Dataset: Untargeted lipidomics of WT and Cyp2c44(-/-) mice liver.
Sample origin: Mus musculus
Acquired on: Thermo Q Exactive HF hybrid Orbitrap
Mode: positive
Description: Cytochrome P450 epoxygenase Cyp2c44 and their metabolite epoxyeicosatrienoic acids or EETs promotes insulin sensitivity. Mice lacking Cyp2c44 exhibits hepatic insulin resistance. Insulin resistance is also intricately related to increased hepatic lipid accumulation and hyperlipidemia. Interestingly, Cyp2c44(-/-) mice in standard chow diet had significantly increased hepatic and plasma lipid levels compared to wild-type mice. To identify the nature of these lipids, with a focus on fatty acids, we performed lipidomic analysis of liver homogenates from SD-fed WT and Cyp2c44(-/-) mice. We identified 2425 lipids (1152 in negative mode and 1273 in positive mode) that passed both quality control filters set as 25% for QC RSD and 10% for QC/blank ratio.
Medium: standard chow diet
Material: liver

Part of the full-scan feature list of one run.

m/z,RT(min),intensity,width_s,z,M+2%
754.4518,5.03,1.8e6,8,1,-
740.4357,5.03,1.7e6,9,1,-
652.3830,5.03,1.0e6,8,1,-
202.2163,5.05,2.6e6,58,-,-
596.3717,5.05,1.5e6,6,-,-
444.3682,5.05,1.4e6,12,1,-
504.3081,5.07,9.0e6,7,1,-
302.3056,5.07,5.4e6,11,1,-
528.3081,5.09,2.2e6,5,-,-
666.3990,5.09,1.0e6,7,1,-
309.2428,5.09,1.0e6,4,-,-
394.2777,5.10,1.5e6,5,1,-
303.2320,5.12,6.2e6,6,1,-
256.2272,5.12,4.2e6,5,-,-
314.2689,5.12,2.2e6,5,-,-
367.3207,5.12,1.8e6,8,1,-
534.3547,5.12,9.4e5,5,-,-
384.3470,5.14,7.8e6,6,1,-
408.3237,5.14,2.6e6,5,-,-
313.2737,5.14,1.6e6,6,-,-
698.3889,5.14,1.1e6,7,1,-
333.2763,5.16,1.7e6,4,-,-
618.3947,5.16,1.5e6,5,-,-
484.3994,5.16,1.2e6,16,1,-
367.2606,5.16,1.1e6,10,-,-
316.2845,5.16,1.1e6,6,-,-
622.3724,5.16,1.0e6,8,-,-
544.3361,5.18,8.4e6,4,1,-
402.3573,5.18,3.0e6,5,-,-
636.3873,5.18,1.5e6,6,1,-
528.3911,5.18,1.4e6,5,-,-
560.3109,5.19,2.9e6,4,-,-
596.3554,5.19,2.8e6,5,-,-
372.2890,5.19,1.8e6,5,-,-
522.1415,5.19,1.2e6,5,-,-
610.3719,5.21,1.3e6,4,-,-
496.5476,5.23,5.7e6,7,1,-
478.3264,5.23,2.2e6,8,1,-
658.5416,5.23,1.2e6,275,1,-
499.1066,5.24,6.6e6,6,-,-
493.5939,5.24,6.5e6,6,-,-
1487.0005,5.24,4.6e6,5,1,39
921.6924,5.24,2.2e6,5,1,-
247.9134,5.24,1.7e6,5,2,-
247.9217,5.24,1.2e6,5,-,-
494.5882,5.26,1.9e6,6,-,-
500.1178,5.26,1.7e6,5,-,-
497.1430,5.26,1.7e6,6,-,-
248.1643,5.26,1.0e6,6,-,-
492.3242,5.27,6.0e6,5,1,-
496.2695,5.27,4.6e6,7,1,-
499.0833,5.27,3.1e6,8,-,-
493.6169,5.27,3.0e6,8,-,-
496.4190,5.27,2.3e6,6,-,-
970.6289,5.27,1.4e6,4,-,-
475.2949,5.27,1.2e6,4,-,-
530.3232,5.29,3.0e6,5,-,-
1013.6550,5.29,2.9e6,7,1,-
534.2943,5.31,7.1e6,5,1,-
1075.6931,5.31,4.0e6,5,1,-
554.3082,5.31,1.0e6,4,-,-
690.3697,5.31,9.9e5,9,-,-
602.3426,5.33,4.0e6,4,-,-
418.3669,5.33,1.7e6,4,-,-
341.3048,5.33,1.7e6,7,-,-
487.3529,5.33,1.5e6,4,-,-
416.3365,5.33,1.5e6,7,-,-
618.3170,5.33,9.4e5,4,-,-
358.3312,5.33,9.0e5,4,-,-
311.2942,5.34,5.2e6,6,1,-
572.3705,5.34,3.6e6,4,1,-
980.6230,5.34,3.6e6,5,-,-
584.3557,5.34,1.8e6,5,-,-
426.3911,5.34,1.3e6,6,1,-
690.3967,5.34,1.2e6,4,-,-
732.4454,5.34,9.9e5,6,1,-
388.3421,5.34,9.1e5,5,-,-
966.5189,5.35,3.3e6,13,1,22
444.3678,5.35,3.0e6,6,1,-
523.2451,5.35,1.7e6,4,-,-
598.3880,5.35,1.2e6,4,-,-
674.4044,5.35,9.5e5,6,1,-
286.3102,5.35,9.2e5,12,-,-
949.6256,5.37,5.5e6,6,1,18
933.5951,5.37,2.0e6,4,1,-
1006.6385,5.37,2.0e6,4,-,-
1033.6471,5.37,1.8e6,4,1,-
451.9040,5.37,1.6e6,6,-,-
456.6992,5.37,1.6e6,6,-,-
1121.6978,5.37,1.1e6,4,-,-
1360.8610,5.39,5.8e6,4,1,29
313.2733,5.39,4.1e6,6,1,-
436.2814,5.39,3.1e6,5,1,-
379.3202,5.39,2.7e6,10,1,-
480.1562,5.39,2.6e6,5,1,-
476.2726,5.39,2.0e6,7,-,-
463.1297,5.39,1.4e6,5,-,-
608.3920,5.39,1.2e6,4,-,-
301.2159,5.39,1.2e6,6,-,-
1024.7319,5.39,9.1e5,4,-,-
982.6849,5.40,7.0e6,4,1,18
590.3810,5.40,4.7e6,5,1,-
482.3239,5.40,2.6e6,4,1,-
551.3800,5.40,1.9e6,5,-,-
1050.7475,5.42,5.3e6,5,1,-
1017.6884,5.42,2.2e6,7,1,-
1001.6559,5.42,1.0e6,5,1,-
664.4183,5.42,9.4e5,8,1,-
303.2317,5.44,6.9e6,6,1,-
285.2211,5.44,3.3e6,7,1,-
560.3112,5.44,3.0e6,7,1,-
519.4107,5.44,1.8e6,5,-,-
522.1287,5.44,1.7e6,7,-,-
522.5701,5.44,1.7e6,6,-,-
525.3231,5.44,1.7e6,6,-,-
1115.7250,5.44,1.5e6,5,1,-
530.3232,5.46,1.7e6,7,-,-
360.3623,5.46,1.5e6,4,-,-
676.4188,5.46,1.4e6,8,1,-
638.4035,5.46,1.4e6,8,1,-
1059.6623,5.46,1.3e6,4,-,-
924.4731,5.48,1.1e6,19,1,-
324.2897,5.49,4.5e6,4,1,-
626.3673,5.49,4.3e6,6,1,-
624.3874,5.49,1.6e6,6,1,-
576.3300,5.49,1.3e6,6,1,-
424.3631,5.49,1.1e6,4,-,-
464.3726,5.49,1.1e6,4,-,-
422.2896,5.49,1.1e6,4,-,-
363.3257,5.49,9.8e5,4,-,-
694.4303,5.51,2.5e6,6,1,-
470.3832,5.51,1.8e6,10,1,-
327.2895,5.51,9.8e5,6,-,-
344.3159,5.51,9.3e5,8,-,-
440.3726,5.53,3.0e6,6,1,-
632.3928,5.53,2.5e6,5,1,15
352.3202,5.53,1.2e6,5,-,-
460.2889,5.53,1.1e6,5,-,-
552.3285,5.54,2.0e6,9,1,-
598.3866,5.54,1.8e6,5,-,-
652.4192,5.54,1.4e6,10,1,-
409.3308,5.54,1.4e6,7,-,-
730.4291,5.54,1.0e6,8,1,-
966.6530,5.54,9.3e5,4,-,-
620.3931,5.56,7.4e6,6,1,-
1438.9084,5.56,2.6e6,5,1,-
339.2894,5.56,1.9e6,9,1,-
933.5962,5.56,1.7e6,7,1,-
508.3395,5.56,1.7e6,5,-,-
420.3104,5.56,1.6e6,5,-,-
462.2964,5.56,1.4e6,5,-,-
506.3233,5.58,3.0e6,5,1,-
502.2895,5.58,2.5e6,7,1,-
395.3521,5.58,9.4e5,10,-,-
480.3415,5.59,8.0e6,4,1,-
486.3783,5.59,9.7e5,22,1,-
564.3298,5.61,6.0e6,7,1,-
622.3727,5.61,5.6e6,9,1,-
318.1913,5.61,2.7e6,60,1,-
590.3821,5.61,1.6e6,4,1,-
608.3926,5.63,5.5e6,5,1,-
411.3468,5.63,5.3e6,5,1,-
636.4246,5.63,4.7e6,8,1,-
428.3734,5.63,3.1e6,7,1,-
436.3419,5.63,2.8e6,4,-,-
652.3836,5.63,1.6e6,5,1,-
288.1806,5.63,1.4e6,62,-,-
610.3730,5.63,1.3e6,4,-,-
453.3937,5.63,1.2e6,6,-,-
433.3297,5.63,1.2e6,8,-,-
393.3362,5.63,9.1e5,8,-,-
624.3882,5.65,2.9e6,5,1,-
362.2174,5.65,2.5e6,59,1,-
323.2948,5.65,1.5e6,8,-,-
422.2900,5.65,9.9e5,6,-,-
306.3004,5.65,9.8e5,26,-,-
666.3993,5.66,3.2e6,6,1,-
638.4034,5.66,1.8e6,5,-,-
734.4620,5.66,1.5e6,8,1,-
570.4571,5.66,9.1e5,7,-,-
622.4091,5.68,6.8e6,6,1,-
636.3888,5.68,2.6e6,11,1,-
637.3066,5.70,3.7e6,4,-,-
578.3455,5.70,2.2e6,7,1,-
638.4381,5.70,9.1e5,4,-,-
548.3111,5.72,4.4e6,5,-,-
496.3993,5.72,1.1e6,6,-,-
544.3372,5.73,5.8e6,5,-,-
660.4245,5.73,4.7e6,5,1,-
682.4057,5.73,4.3e6,4,-,-
688.4180,5.73,4.3e6,4,-,-
644.3911,5.73,4.0e6,4,1,-
502.2906,5.73,3.6e6,4,-,-
1560.0441,5.73,3.3e6,5,-,-
1559.8440,5.73,3.3e6,5,-,-
1300.0383,5.73,3.0e6,7,-,-
420.3321,5.73,2.7e6,4,1,-
1299.7050,5.73,2.6e6,7,2,-
642.3758,5.73,2.3e6,4,-,-
616.3613,5.73,2.1e6,9,1,-
744.4451,5.73,2.0e6,4,-,-
1300.3723,5.73,1.9e6,7,-,-
688.3821,5.73,1.9e6,3,-,-
666.4356,5.73,1.7e6,4,-,-
203.2237,5.73,1.6e6,6,-,-
1299.5375,5.73,1.6e6,8,3,-
648.3887,5.73,1.5e6,9,1,-
526.4305,5.73,1.1e6,8,-,-
1114.4633,5.73,1.1e6,8,-,-
1302.7059,5.73,1.1e6,11,-,-
1562.8440,5.73,1.0e6,5,-,-
908.5262,5.73,9.5e5,4,-,-
722.4625,5.73,9.3e5,7,1,-
518.3214,5.75,8.6e6,5,1,-
570.3536,5.75,6.9e6,5,1,-
680.3914,5.75,5.4e6,4,-,-
658.4104,5.75,4.7e6,4,1,-
558.3535,5.75,4.4e6,4,-,-
636.4055,5.75,4.1e6,3,1,-
508.4470,5.75,3.6e6,5,1,-
704.4879,5.75,3.4e6,4,-,-
1559.6451,5.75,3.4e6,6,1,-
726.4698,5.75,3.2e6,4,-,-
536.3709,5.75,2.8e6,6,1,-
1559.4452,5.75,2.7e6,6,1,-
320.2588,5.75,2.7e6,5,-,-
356.3526,5.75,2.3e6,4,-,-
566.3460,5.75,2.0e6,4,-,-
1559.2471,5.75,1.9e6,6,1,-
580.3257,5.75,1.9e6,9,1,-
353.1574,5.75,1.8e6,4,-,-
397.1837,5.75,1.7e6,4,-,-
892.5335,5.75,1.7e6,4,-,-
956.5119,5.75,1.7e6,4,-,-
468.4047,5.75,1.5e6,5,-,-
634.4098,5.75,1.5e6,5,1,-
455.2252,5.75,1.5e6,5,-,-
662.4036,5.75,1.4e6,8,1,-
341.1575,5.75,1.4e6,4,-,-
477.3557,5.75,1.3e6,6,-,-
441.2097,5.75,1.3e6,4,-,-
411.1994,5.75,1.3e6,4,-,-
217.0183,5.75,1.2e6,4,-,-
339.1418,5.75,1.2e6,4,-,-
295.1155,5.75,1.1e6,4,-,-
381.1888,5.75,1.1e6,4,-,-
385.1837,5.75,1.1e6,4,-,-
399.1997,5.75,1.1e6,5,-,-
517.3863,5.75,1.1e6,6,-,-
464.4215,5.75,1.0e6,4,-,-
425.2148,5.75,1.0e6,4,-,-
505.3870,5.75,9.9e5,6,-,-
1302.3720,5.75,9.7e5,8,2,-
439.2303,5.75,9.7e5,4,-,-
413.1785,5.75,9.6e5,4,-,-
535.3969,5.75,9.4e5,6,-,-
383.1682,5.75,9.3e5,4,-,-
367.1730,5.75,9.0e5,4,-,-
369.1523,5.75,9.0e5,4,-,-
1563.2445,5.75,9.0e5,8,-,-
894.5470,5.75,8.9e5,6,-,-
533.3800,5.75,8.9e5,4,-,-
506.3243,5.77,8.4e6,5,1,-
648.4234,5.77,1.7e6,13,-,-
676.4192,5.77,1.4e6,5,-,-
437.3623,5.77,1.3e6,18,-,-
694.4058,5.77,1.2e6,4,-,-
417.3365,5.77,1.1e6,3,-,-
434.2744,5.77,1.1e6,36,-,-
732.4462,5.77,9.8e5,4,-,-
438.2979,5.80,6.5e6,4,1,-
420.3832,5.80,1.9e6,5,-,-
618.3622,5.82,6.4e6,5,1,-
468.3084,5.82,4.7e6,6,-,-
482.4204,5.82,2.2e6,6,1,-
563.2660,5.82,1.6e6,6,1,-
412.3779,5.82,9.6e5,15,-,-
583.3247,5.83,6.7e6,5,1,-
604.3618,5.83,3.2e6,5,1,-
438.3792,5.83,9.2e5,7,-,-
814.5250,5.85,3.5e6,4,1,-
313.2739,5.85,2.3e6,12,-,-
382.3680,5.85,1.2e6,6,-,-
442.3889,5.87,3.3e6,8,1,-
356.3526,5.87,2.3e6,5,-,-
339.3261,5.87,2.2e6,5,-,-
426.3573,5.87,2.1e6,6,1,-
321.2406,5.87,1.8e6,5,-,-
425.3627,5.87,1.6e6,6,-,-
664.4199,5.87,1.2e6,6,-,-
330.3006,5.87,1.2e6,18,-,-
456.3322,5.87,1.2e6,9,-,-
682.4070,5.89,9.1e6,4,-,-
636.4259,5.89,8.0e6,6,1,8
312.3629,5.89,6.4e6,5,1,-
658.4076,5.89,5.6e6,4,1,-
452.4213,5.89,4.9e6,5,1,-
386.3632,5.89,1.5e6,4,-,-
616.3612,5.89,1.3e6,5,-,-
368.3524,5.89,1.1e6,7,-,-
748.4782,5.90,6.6e6,6,1,13
770.4601,5.90,6.2e6,5,1,-
202.2164,5.90,5.3e6,42,-,-
491.3709,5.90,3.7e6,5,1,-
439.3784,5.90,3.6e6,12,1,-
578.3798,5.90,3.4e6,4,-,-
518.3213,5.90,3.3e6,4,-,-
440.3139,5.90,2.6e6,6,1,-
476.3163,5.90,2.6e6,4,-,-
397.1837,5.90,2.5e6,4,-,-
477.3345,5.90,2.4e6,4,-,-
556.3986,5.90,2.2e6,5,-,-
353.1576,5.90,2.2e6,4,-,-
461.2880,5.90,2.1e6,4,-,-
341.1576,5.90,2.0e6,4,-,-
517.3865,5.90,1.9e6,4,-,-
339.1419,5.90,1.8e6,4,-,-
455.2255,5.90,1.8e6,5,-,-
300.2537,5.90,1.8e6,4,-,-
217.0183,5.90,1.7e6,5,-,-
295.1157,5.90,1.7e6,4,-,-
411.1993,5.90,1.7e6,4,-,-
385.1838,5.90,1.6e6,4,-,-
399.1996,5.90,1.6e6,4,-,-
381.1889,5.90,1.5e6,5,-,-
924.5233,5.90,1.4e6,4,-,-
441.2098,5.90,1.3e6,7,-,-
694.4660,5.90,1.3e6,6,1,-
425.2149,5.90,1.3e6,7,-,-
369.1524,5.90,1.3e6,4,-,-
535.3968,5.90,1.2e6,5,-,-
413.1795,5.90,1.2e6,4,-,-
477.3559,5.90,1.2e6,7,-,-
684.4223,5.90,1.2e6,7,-,-
608.3931,5.90,1.2e6,6,-,-
892.5333,5.90,1.2e6,4,-,-
296.2588,5.90,1.2e6,5,-,-
355.1734,5.90,1.2e6,5,-,-
367.1732,5.90,1.2e6,7,-,-
383.1681,5.90,1.2e6,4,-,-
716.4501,5.90,1.1e6,7,-,-
297.1314,5.90,1.1e6,4,-,-
203.2233,5.90,1.1e6,5,-,-
692.4516,5.90,1.1e6,7,-,-
439.2306,5.90,1.1e6,4,-,-
656.3936,5.90,1.0e6,4,-,-
499.2511,5.90,1.0e6,4,-,-
415.1943,5.90,1.0e6,4,-,-
453.2098,5.90,9.7e5,4,-,-
309.1313,5.90,9.5e5,4,-,-
383.2050,5.90,9.5e5,7,-,-
533.3800,5.90,9.3e5,5,-,-
329.1578,5.90,9.3e5,6,-,-
561.4138,5.90,9.3e5,5,-,-
471.2201,5.90,9.2e5,4,-,-
395.1681,5.90,9.2e5,4,-,-
575.4300,5.90,9.1e5,5,-,-
323.1471,5.90,9.1e5,4,-,-
343.1737,5.90,9.0e5,7,-,-
427.1941,5.90,8.9e5,4,-,-
358.3684,5.92,4.1e6,5,1,-
452.3735,5.92,2.6e6,4,-,-
630.3774,5.92,1.3e6,6,-,-
386.3268,5.92,1.1e6,9,-,-
694.4064,5.92,8.9e5,6,-,-
394.2442,5.92,8.8e5,30,-,-
464.3138,5.93,1.3e6,7,1,-
372.3111,5.93,1.3e6,10,-,-
716.3997,5.93,1.2e6,9,-,-
393.3730,5.95,4.6e6,5,-,-
666.4357,5.95,3.5e6,5,-,-
411.3835,5.95,2.5e6,4,-,-
285.2216,5.95,2.0e6,6,-,-
772.4755,5.95,9.7e5,8,-,-
251.0470,5.97,2.5e6,12,-,-
414.3578,5.97,2.2e6,11,1,-
686.4409,5.97,1.9e6,4,-,-
408.2307,5.99,4.1e6,10,1,9
486.4152,5.99,2.3e6,18,1,-
536.3347,5.99,1.8e6,4,-,-
495.4628,5.99,1.4e6,4,-,-
355.2834,5.99,1.2e6,10,-,-
702.4728,5.99,9.4e5,7,-,-
351.3260,6.00,9.2e6,7,1,-
658.3661,6.00,4.9e6,4,1,-
466.3297,6.00,1.3e6,10,-,-
322.1863,6.00,1.0e6,50,-,-
782.4840,6.00,9.9e5,5,1,-
378.2122,6.04,2.8e6,59,1,-
407.3518,6.04,9.5e5,30,-,-
426.3939,6.06,8.2e6,8,1,-
672.4229,6.08,8.1e6,5,-,-
874.5952,6.09,7.8e6,4,-,-
322.2717,6.09,7.0e6,2,-,-
464.3135,6.09,3.0e6,3,1,-
526.4461,6.09,2.7e6,11,1,-
698.4400,6.09,2.4e6,12,1,-
396.3949,6.09,1.5e6,7,-,-
666.3776,6.09,1.3e6,4,-,-
441.2094,6.09,1.0e6,8,-,-
